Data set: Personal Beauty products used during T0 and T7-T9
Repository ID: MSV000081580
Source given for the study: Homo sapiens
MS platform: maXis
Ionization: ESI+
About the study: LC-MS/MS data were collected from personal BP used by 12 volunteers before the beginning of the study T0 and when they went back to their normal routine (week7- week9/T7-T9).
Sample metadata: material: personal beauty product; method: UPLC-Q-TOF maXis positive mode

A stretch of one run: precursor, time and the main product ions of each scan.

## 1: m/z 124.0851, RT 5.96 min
97.0303	44
100.0298	73
124.0882	100

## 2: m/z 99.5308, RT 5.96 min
79.0192	21
87.0059	50
88.0227	100
97.0067	49
97.0263	51

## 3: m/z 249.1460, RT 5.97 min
104.0519	41
124.0869	40
129.0587	48
183.9989	43
203.0480	22
206.0076	20
208.1418	17
225.1362	20
245.1791	27
249.1431	100

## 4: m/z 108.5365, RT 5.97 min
86.0100	37
95.0295	37
98.0118	37
98.5132	100
98.5253	81
99.4618	14

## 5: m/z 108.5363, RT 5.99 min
87.0039	24
97.5204	22
98.5111	100
100.5273	20
100.7208	5
103.7135	9

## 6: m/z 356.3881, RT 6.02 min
144.9904	8
150.0878	10
186.9254	13
201.1120	9
208.9110	17
213.1418	10
257.1427	8
272.9990	10
273.1829	9
275.1481	7
279.0497	11
288.9156	13
292.8929	8
295.1359	14
297.1064	7
297.1783	8
297.2297	8
299.1176	13
299.9642	4
302.1200	12
303.0779	6
313.2013	11
314.3000	9
320.1102	9
322.1408	14
329.1147	13
333.0974	9
356.3874	100

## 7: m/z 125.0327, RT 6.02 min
82.0286	80
94.4373	30
98.5301	100
125.0365	89

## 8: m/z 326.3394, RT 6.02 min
101.1202	12
140.0634	20
158.8033	15
199.0059	15
203.0592	24
217.0985	27
267.2809	14
267.8826	16
275.1547	38
276.7696	24
285.9395	17
292.6956	25
298.3447	13
300.6808	15
311.1185	15
324.6935	14
326.3411	100

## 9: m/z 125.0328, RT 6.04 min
84.4975	8
92.0245	13
92.1791	12
101.5278	100
102.0319	51
103.2464	41

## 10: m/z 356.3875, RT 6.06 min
85.0944	8
121.1023	11
214.8464	11
237.1497	10
240.1317	10
257.1414	10
258.1498	11
275.1585	7
287.9336	9
288.9194	9
293.2065	11
296.9938	3
298.1564	11
303.1892	8
313.1878	9
324.8338	9
337.1084	7
337.8936	9
340.0971	10
356.3857	100

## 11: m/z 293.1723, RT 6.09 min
97.0636	26
107.0729	41
112.0122	42
115.0348	28
157.0499	100
158.9639	35
184.9873	14
203.0935	29
214.9162	36
215.9024	15
231.0873	15
259.9127	40
279.9674	53
293.1717	35

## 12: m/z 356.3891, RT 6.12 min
82.0231	12
132.0937	12
200.1323	12
249.1454	12
271.9130	11
288.9260	10
295.1976	11
296.2882	10
297.1786	12
298.1951	12
299.1077	9
299.1902	11
313.2825	11
314.1981	12
316.1781	13
332.2275	10
336.9220	16
339.1882	9
354.3246	10
356.3896	100

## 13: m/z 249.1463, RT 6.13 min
115.9600	30
133.0621	16
147.0831	21
157.0348	37
168.1953	12
189.1119	17
191.0167	19
193.1217	12
193.1631	12
232.0766	28
249.1448	100

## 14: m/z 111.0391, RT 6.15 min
87.0030	76
87.0679	29
99.0123	100
99.9462	60

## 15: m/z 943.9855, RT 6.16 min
228.9826	43
251.1419	33
277.1735	45
279.1197	49
293.1900	40
299.1146	37
360.1487	43
412.9261	38
474.1944	34
522.8781	32
583.0491	38
588.4330	34
592.6892	51
601.9548	34
607.2438	37
621.9204	50
638.9714	38
641.0687	37
645.2786	41
668.6354	38
673.0688	35
681.0505	44
701.0712	37
718.2296	38
805.6883	51
852.9612	39
877.0618	32
943.9917	100

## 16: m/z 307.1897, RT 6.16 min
121.0191	39
171.0173	33
209.0607	30
220.0584	24
221.1007	19
245.0858	19
249.1480	100
250.1505	30
251.9018	21
253.0674	39

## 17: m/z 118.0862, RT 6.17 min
95.5205	12
118.0858	100

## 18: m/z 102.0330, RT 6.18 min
79.0168	66
88.0225	100
88.0669	3
97.0288	83

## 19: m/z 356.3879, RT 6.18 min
99.0558	20
163.9832	10
179.0705	10
183.1047	15
196.9836	14
199.0762	14
213.1419	10
234.0887	13
242.1380	17
244.0039	15
283.1228	14
294.1805	16
294.2453	10
295.9631	12
299.1035	10
299.3346	16
312.2488	14
316.1780	13
329.0932	10
331.2172	10
335.1486	14
338.1418	11
339.1149	10
349.4132	10
354.2310	11
354.2608	18
354.3706	12
356.3901	100

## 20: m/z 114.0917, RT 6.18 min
107.1675	5
114.0913	100

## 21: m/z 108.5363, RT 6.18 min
87.0020	28
97.5126	48
98.5115	100

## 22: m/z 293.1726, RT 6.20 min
107.0677	39
129.0519	42
157.0503	100
180.0855	35
203.0916	42
213.0810	33
213.1042	27
215.0618	18
230.9814	27
231.0811	46
248.0044	41
248.9288	28
251.1608	32
277.1205	31
285.7918	37
293.1704	44

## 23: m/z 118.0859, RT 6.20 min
107.5176	34
118.0854	100

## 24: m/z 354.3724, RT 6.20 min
77.0035	9
99.0617	7
160.8038	4
184.0205	6
200.1294	7
219.0568	5
262.1029	5
280.9760	6
286.1784	6
295.1736	9
296.2060	6
297.1922	6
299.1764	12
302.0822	7
312.2488	8
313.1734	5
324.1530	7
331.2968	5
332.3108	6
332.7095	4
333.0976	8
352.0753	6
352.3477	4
352.3775	5
354.3727	100

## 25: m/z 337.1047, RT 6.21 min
144.9785	18
184.9575	27
218.0840	18
275.9072	10
289.1354	18
293.0870	10
293.9896	18
294.1813	15
295.1599	20
297.1785	16
300.0298	16
319.0407	18
321.2068	7
337.1028	100

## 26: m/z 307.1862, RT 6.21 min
179.0705	40
190.0205	43
220.0613	41
249.1484	36
251.0033	27
251.0978	16
268.3156	10
270.9991	68
293.1721	38
305.1305	27
305.2798	26
307.1850	100

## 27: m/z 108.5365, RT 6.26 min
77.9993	100
87.0048	88
88.9534	33
96.0068	61

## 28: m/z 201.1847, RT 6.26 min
76.0747	54
83.9301	32
148.0030	61
159.0139	47
161.1014	61
180.0695	33
182.9487	51
201.1827	100

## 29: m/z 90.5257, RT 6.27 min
79.0191	59
88.0211	100

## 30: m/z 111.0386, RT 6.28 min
81.5180	29
96.0126	42
98.5111	100
99.8030	10
100.5113	30
100.9563	13
108.5134	37

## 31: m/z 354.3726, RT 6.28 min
96.0165	10
107.9633	10
131.0878	6
183.1314	10
189.1280	8
191.9490	6
207.9323	8
227.0940	12
267.1574	9
268.2079	14
290.0825	10
295.1665	10
301.7745	7
313.1766	7
313.3033	9
314.1804	10
315.2134	9
324.6612	10
329.9301	5
331.3097	12
332.2996	2
332.8869	6
343.6804	8
352.8177	3
354.3751	100

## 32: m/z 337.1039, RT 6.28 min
80.9464	38
99.1190	50
115.0325	43
131.0059	45
193.1186	36
236.0361	5
247.9917	47
275.1469	48
278.1438	37
279.9271	25
295.1650	48
296.1715	37
300.1673	40
303.0917	45
319.2784	40
321.2137	46
329.1290	29
331.2097	50
335.2160	33
335.3106	14
337.1005	100

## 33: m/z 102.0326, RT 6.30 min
88.0232	100
91.0279	84
97.0302	26
100.0316	23

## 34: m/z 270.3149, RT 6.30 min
97.0987	9
112.8722	9
136.0459	10
181.1595	6
211.2075	7
228.2190	7
230.2205	5
245.1821	11
247.2253	6
248.1232	9
270.3138	100

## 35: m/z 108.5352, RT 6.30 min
97.0263	56
97.5145	32
98.0079	41
98.5119	100

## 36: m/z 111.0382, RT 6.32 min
87.0029	55
88.0240	100
91.0330	76
96.0068	65
99.0114	79

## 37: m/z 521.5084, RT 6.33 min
198.9779	39
210.9100	22
243.1226	28
247.8947	35
249.1464	55
250.1472	37
255.8229	30
267.1607	35
271.2215	33
277.2130	25
287.1274	20
288.9223	33
292.8997	19
294.1872	25
295.1635	100
297.8539	27
299.1212	34
313.1767	42
331.2206	29
337.1115	39
347.8615	21
401.9430	38
407.9437	30
413.1924	34
418.1372	21
418.3283	37
432.0275	28
459.1760	34

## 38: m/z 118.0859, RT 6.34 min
107.5199	20
118.0862	100

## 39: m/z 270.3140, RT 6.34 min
90.9767	25
107.0872	22
152.0107	25
155.0726	35
163.1492	19
169.0987	29
181.0417	25
184.0689	20
186.1001	22
187.0342	28
199.1181	25
205.9476	24
228.1649	25
229.2081	21
240.1436	28
251.2268	14
255.1700	17
270.3152	100

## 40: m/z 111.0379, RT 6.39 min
78.0011	67
87.0040	64
90.0066	73
94.0380	58
96.0092	100
97.0244	32
99.0301	34
100.0119	59
109.0237	81

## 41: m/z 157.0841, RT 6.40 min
118.0631	16
119.9608	31
127.0431	33
133.0483	33
157.0868	100

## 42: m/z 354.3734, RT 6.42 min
117.0716	16
133.1011	15
136.0669	15
137.9144	10
165.1233	18
203.0538	14
220.9265	14
237.0517	8
243.1261	21
244.1470	15
258.1945	18
267.0279	15
270.9208	15
285.1807	15
286.0845	15
288.9261	6
293.1758	26
295.1705	17
310.1589	14
313.2124	8
313.2863	15
314.2970	9
316.1747	11
331.2993	23
332.3002	11
333.3012	9
338.8297	13
354.3715	100

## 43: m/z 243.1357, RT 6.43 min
111.0417	50
135.1201	25
139.0701	26
141.0913	17
149.1311	27
153.1232	25
154.1335	33
156.0820	10
158.0203	32
176.9830	21
186.8332	12
190.9864	12
201.1799	25
209.1584	18
210.1606	27
212.0840	36
216.0075	9
219.1982	17
222.0240	8
224.0548	22
227.1666	61
243.1357	100

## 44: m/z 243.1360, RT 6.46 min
86.0968	25
97.0636	40
107.9675	31
109.0984	39
111.0422	100
125.0967	41
135.1201	43
149.1352	42
153.0863	42
153.8769	49
173.0146	67
177.1259	10
197.0032	42
202.9716	34
209.1559	22
219.1982	33
225.1482	47
227.1620	34
228.1711	45
233.1468	19

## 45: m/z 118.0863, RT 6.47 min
91.0545	22
101.0563	19
114.8643	8
118.0887	100

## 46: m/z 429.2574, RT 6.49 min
108.0668	43
154.0891	41
157.0847	100
208.9602	49
209.0579	24
233.9095	15
257.0681	39
269.0687	33
283.1934	46
290.9098	35
293.1690	29
321.0647	53
323.2448	24
354.2276	49
371.1462	27
379.0236	50
395.1926	23
405.1905	38
411.0379	22
424.1514	33

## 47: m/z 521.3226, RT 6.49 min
82.9478	36
138.9038	26
158.9664	37
190.8355	28
192.8455	53
208.8022	28
209.0608	36
249.1494	100
250.1507	28
275.1650	41
276.1486	34
293.1681	35
294.8564	30
295.1662	50
299.1045	50
301.1434	29
313.1880	50
314.9881	28
315.0516	56
356.9116	49
386.8117	29
411.0500	39
439.1022	34
479.1427	29
498.4901	43
505.3623	27
507.4874	62
509.4957	45

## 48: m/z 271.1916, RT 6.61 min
93.0669	19
157.0895	26
163.1519	34
168.9464	23
209.1584	25
213.1275	22
219.9405	15
227.1782	23
230.2267	17
240.1502	32
247.0661	24
251.9365	29
252.1764	41
255.1654	11
271.1933	100

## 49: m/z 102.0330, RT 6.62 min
79.0193	27
84.9587	20
88.0218	100
89.1073	4
91.0266	28
97.0303	36
100.0317	24

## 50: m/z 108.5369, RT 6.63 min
98.5119	100

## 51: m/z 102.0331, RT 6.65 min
79.0161	65
79.0422	15
88.0273	100
97.0303	33
